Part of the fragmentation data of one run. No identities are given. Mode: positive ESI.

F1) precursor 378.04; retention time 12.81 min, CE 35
```text
> 309.93,100
```

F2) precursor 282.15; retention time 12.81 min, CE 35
```text
> 85.25,6
> 86.45,1
> 145.23,2
> 162.98,12
> 180.13,3
> 211.28,3
> 228.37,28
> 229.14,100
> 240.16,1
> 245.90,4
> 246.85,19
> 263.71,3
> 264.61,3
> 272.91,1
```

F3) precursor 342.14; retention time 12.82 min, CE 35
```text
> 180.15,100
> 222.09,2
> 274.07,3
> 324.05,1
> 324.86,1
```

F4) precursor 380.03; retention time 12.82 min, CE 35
```text
> 309.95,1
> 311.87,100
```

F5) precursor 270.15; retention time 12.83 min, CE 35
```text
> 136.20,7
> 137.24,6
> 154.95,2
> 197.59,2
> 206.19,2
> 223.31,3
> 227.46,2
> 228.57,3
> 242.05,9
> 251.31,10
> 252.31,26
> 252.99,100
> 254.01,3
> 255.19,4
```

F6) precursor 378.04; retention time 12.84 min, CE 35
```text
> 307.97,2
> 309.87,100
```

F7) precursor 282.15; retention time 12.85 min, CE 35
```text
> 85.29,5
> 86.38,1
> 145.22,3
> 151.20,1
> 162.97,10
> 180.09,3
> 211.14,2
> 228.35,22
> 228.99,100
> 245.53,1
> 246.23,4
> 246.94,9
> 264.58,4
```

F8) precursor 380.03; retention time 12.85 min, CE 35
```text
> 309.97,1
> 311.88,100
```

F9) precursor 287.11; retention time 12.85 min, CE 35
```text
> 124.30,17
> 129.19,46
> 140.13,100
> 174.98,30
> 185.07,82
> 201.07,70
> 203.10,36
> 225.12,16
> 241.21,26
> 245.21,18
> 258.48,18
> 262.83,22
> 268.08,90
> 269.15,77
```

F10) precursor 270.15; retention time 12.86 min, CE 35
```text
> 136.23,4
> 137.23,5
> 204.10,4
> 205.98,2
> 224.17,3
> 225.21,2
> 226.21,2
> 227.32,3
> 233.85,2
> 241.78,10
> 251.34,6
> 252.82,100
> 254.25,3
> 255.41,3
```

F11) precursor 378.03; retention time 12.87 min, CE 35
```text
> 309.91,100
```

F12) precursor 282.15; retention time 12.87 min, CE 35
```text
> 85.30,4
> 86.39,2
> 145.20,2
> 162.97,8
> 180.13,1
> 211.09,2
> 228.24,17
> 229.00,100
> 240.07,1
> 246.34,5
> 246.94,6
> 263.66,2
> 264.58,4
> 272.87,2
```

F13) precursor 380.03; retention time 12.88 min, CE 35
```text
> 309.97,5
> 311.15,25
> 311.96,100
```

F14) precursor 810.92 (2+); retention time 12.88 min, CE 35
```text
> 666.00,25
> 679.99,90
> 680.88,10
> 722.58,27
> 736.29,100
> 736.94,75
> 788.01,29
> 793.72,12
> 994.42,8
> 1065.39,18
> 1066.47,8
> 1164.51,26
> 1165.56,17
> 1221.60,13
```

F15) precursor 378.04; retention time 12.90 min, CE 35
```text
> 309.88,100
```

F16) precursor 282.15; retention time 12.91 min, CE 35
```text
> 85.19,5
> 86.34,7
> 103.16,2
> 163.00,9
> 180.02,2
> 223.00,1
> 228.89,100
> 240.03,3
> 245.45,2
> 246.57,11
> 263.49,4
> 264.32,3
> 265.06,4
> 272.57,2
```

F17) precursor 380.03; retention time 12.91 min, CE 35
```text
> 311.90,100
```

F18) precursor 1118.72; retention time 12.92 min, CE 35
```text
> 962.48,100
```

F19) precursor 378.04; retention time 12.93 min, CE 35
```text
> 310.00,100
```

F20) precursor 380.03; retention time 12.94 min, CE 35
```text
> 309.92,1
> 311.25,10
> 311.97,100
```

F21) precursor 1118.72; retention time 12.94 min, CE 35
```text
> 825.42,83
> 986.17,13
> 1060.19,40
> 1085.82,100
```

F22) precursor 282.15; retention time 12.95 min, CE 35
```text
> 85.24,8
> 86.40,26
> 163.03,10
> 180.30,6
> 211.23,5
> 222.98,8
> 228.59,51
> 229.20,100
> 239.98,13
> 246.22,23
> 246.97,15
> 263.43,6
> 264.24,17
> 272.85,5
```

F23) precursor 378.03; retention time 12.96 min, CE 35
```text
> 308.06,2
> 309.93,100
```

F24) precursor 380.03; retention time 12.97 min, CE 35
```text
> 310.09,2
> 311.91,100
```

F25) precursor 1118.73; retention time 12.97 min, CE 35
```text
> 728.14,30
> 1091.51,61
> 1118.88,100
```

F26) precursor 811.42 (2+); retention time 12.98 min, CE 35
```text
> 666.14,15
> 680.06,52
> 680.82,9
> 722.64,14
> 736.65,100
> 737.48,20
> 788.16,18
> 788.90,5
> 793.27,6
> 1065.47,7
> 1164.46,14
> 1165.56,15
> 1221.47,6
> 1222.57,6
```

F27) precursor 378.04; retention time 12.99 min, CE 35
```text
> 309.94,100
```

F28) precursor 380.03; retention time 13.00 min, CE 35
```text
> 310.12,1
> 311.88,100
```

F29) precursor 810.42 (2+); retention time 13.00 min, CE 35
```text
> 666.06,25
> 680.01,93
> 680.93,8
> 722.64,26
> 736.31,100
> 736.93,77
> 787.79,14
> 788.50,19
> 793.08,18
> 994.28,8
> 1065.46,12
> 1164.47,31
> 1165.45,13
> 1221.50,11
```

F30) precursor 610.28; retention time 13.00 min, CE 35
```text
> 195.18,14
> 224.10,3
> 236.17,7
> 365.20,14
> 366.26,5
> 368.10,13
> 397.16,97
> 398.20,24
> 436.13,12
> 437.09,3
> 448.16,100
> 449.25,26
> 577.16,26
> 578.14,9
```

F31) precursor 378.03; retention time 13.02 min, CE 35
```text
> 307.92,1
> 309.85,100
```

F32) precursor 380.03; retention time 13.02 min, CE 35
```text
> 311.93,100
```

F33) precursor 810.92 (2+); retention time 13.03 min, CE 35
```text
> 666.02,15
> 679.95,58
> 680.85,8
> 722.57,18
> 736.52,100
> 737.34,12
> 787.75,13
> 788.57,12
> 994.42,6
> 1065.35,8
> 1164.51,18
> 1165.50,10
> 1221.43,9
> 1222.56,6
```

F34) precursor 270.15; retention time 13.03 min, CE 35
```text
> 136.21,50
> 137.26,41
> 206.15,24
> 210.07,26
> 222.16,22
> 226.23,20
> 234.22,23
> 241.47,30
> 242.17,81
> 251.39,55
> 252.32,100
> 253.05,67
> 255.07,27
> 260.80,36
```

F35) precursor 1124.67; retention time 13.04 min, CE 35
```text
> 863.63,1
> 864.49,2
> 899.57,2
> 994.62,2
> 995.51,6
> 1037.62,2
> 1038.72,4
> 1062.70,2
> 1065.59,25
> 1066.57,100
> 1067.56,3
> 1096.58,3
> 1105.73,7
> 1106.59,22
```

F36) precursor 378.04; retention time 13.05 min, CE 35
```text
> 309.90,100
```

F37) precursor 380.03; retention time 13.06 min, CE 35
```text
> 311.98,100
```

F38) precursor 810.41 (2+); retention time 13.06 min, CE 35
```text
> 665.81,11
> 666.54,7
> 679.96,60
> 680.84,8
> 722.93,7
> 727.91,6
> 736.53,100
> 737.47,9
> 788.00,17
> 793.12,7
> 1065.41,8
> 1164.55,20
> 1165.55,9
> 1221.53,7
```

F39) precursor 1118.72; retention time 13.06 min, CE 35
```text
> 376.03,27
> 611.16,22
> 752.94,81
> 795.07,12
> 868.21,17
> 869.41,48
> 881.73,43
> 955.86,100
> 1100.52,38
```

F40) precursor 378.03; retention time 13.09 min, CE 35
```text
> 309.85,100
```

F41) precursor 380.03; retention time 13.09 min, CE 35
```text
> 309.94,1
> 311.90,100
```

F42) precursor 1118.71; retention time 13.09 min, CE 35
```text
> 429.39,100
> 980.52,20
> 986.14,61
> 1000.21,87
> 1003.24,31
> 1092.16,77
```

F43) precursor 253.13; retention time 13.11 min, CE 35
```text
> 91.10,16
> 120.30,24
> 127.19,13
> 145.10,32
> 162.54,35
> 163.20,79
> 193.27,14
> 194.18,13
> 199.10,24
> 207.19,100
> 208.12,44
> 217.16,28
> 235.16,58
> 243.99,10
```

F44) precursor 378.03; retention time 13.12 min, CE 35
```text
> 308.12,1
> 309.94,100
```

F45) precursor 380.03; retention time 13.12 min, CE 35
```text
> 310.02,1
> 311.87,100
```

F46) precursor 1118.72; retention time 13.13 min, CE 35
```text
> 781.14,26
> 1049.27,100
> 1058.24,17
> 1091.61,30
```

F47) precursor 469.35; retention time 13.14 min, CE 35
```text
> 270.52,19
> 306.99,48
> 354.10,26
> 356.99,24
> 384.00,65
> 405.99,100
> 407.13,37
> 422.99,94
> 423.97,23
> 425.08,18
> 433.18,34
> 451.07,69
> 452.20,35
> 459.97,17
```

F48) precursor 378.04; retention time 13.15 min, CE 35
```text
> 310.00,100
```

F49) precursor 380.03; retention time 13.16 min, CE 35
```text
> 310.07,6
> 311.16,26
> 311.94,100
```

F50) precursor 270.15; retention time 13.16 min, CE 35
```text
> 136.17,47
> 137.13,31
> 192.05,28
> 203.88,33
> 206.09,26
> 223.09,23
> 224.18,44
> 233.42,29
> 238.02,23
> 242.03,76
> 251.45,54
> 252.29,100
> 253.12,43
> 254.97,32
```

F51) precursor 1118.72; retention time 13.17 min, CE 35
```text
> 693.68,18
> 839.53,26
> 1027.13,100
```

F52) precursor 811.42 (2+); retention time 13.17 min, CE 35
```text
> 666.44,10
> 680.09,52
> 680.93,10
> 722.60,12
> 736.61,100
> 737.47,19
> 788.45,13
> 793.67,7
> 801.73,8
> 1065.40,7
> 1164.51,12
> 1165.53,13
> 1221.55,7
> 1222.56,6
```

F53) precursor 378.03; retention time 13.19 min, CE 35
```text
> 307.88,1
> 309.91,100
```

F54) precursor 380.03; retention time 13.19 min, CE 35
```text
> 310.00,1
> 311.87,100
```

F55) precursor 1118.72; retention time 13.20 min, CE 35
```text
> 543.40,16
> 793.06,29
> 855.31,15
> 866.05,10
> 986.75,100
> 1053.51,27
> 1058.37,18
> 1082.49,5
```

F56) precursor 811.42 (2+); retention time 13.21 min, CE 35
```text
> 666.04,11
> 680.07,43
> 680.94,7
> 723.01,11
> 727.95,6
> 736.59,100
> 737.41,16
> 787.79,7
> 788.47,14
> 793.54,8
> 801.71,6
> 1164.48,14
> 1165.48,12
> 1221.56,6
```

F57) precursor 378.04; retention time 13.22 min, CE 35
```text
> 308.00,1
> 309.91,100
```

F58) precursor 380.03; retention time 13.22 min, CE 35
```text
> 309.86,1
> 311.84,100
```

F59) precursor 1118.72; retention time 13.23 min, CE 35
```text
> 826.35,47
> 837.94,58
> 914.65,60
> 977.88,84
> 1038.22,18
> 1051.81,100
> 1074.28,51
```

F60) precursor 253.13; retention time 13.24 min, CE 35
```text
> 90.51,14
> 120.21,21
> 145.24,18
> 162.98,46
> 193.15,12
> 194.03,20
> 197.15,22
> 199.09,19
> 207.06,100
> 208.19,75
> 216.86,24
> 235.05,58
> 236.11,17
> 244.25,15
```

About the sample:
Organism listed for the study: Arabidopsis thaliana
MS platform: LTQ-FT (Thermo Fisher Scientific)
Sample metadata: organism: Arabidopsis thaliana; genotype: wild-type; isolate: KDRI2022_SE20_AT0001; tissue: leaf
Project: Arabidopsis thaliana leaf metabolite analysis for a software test
Accession: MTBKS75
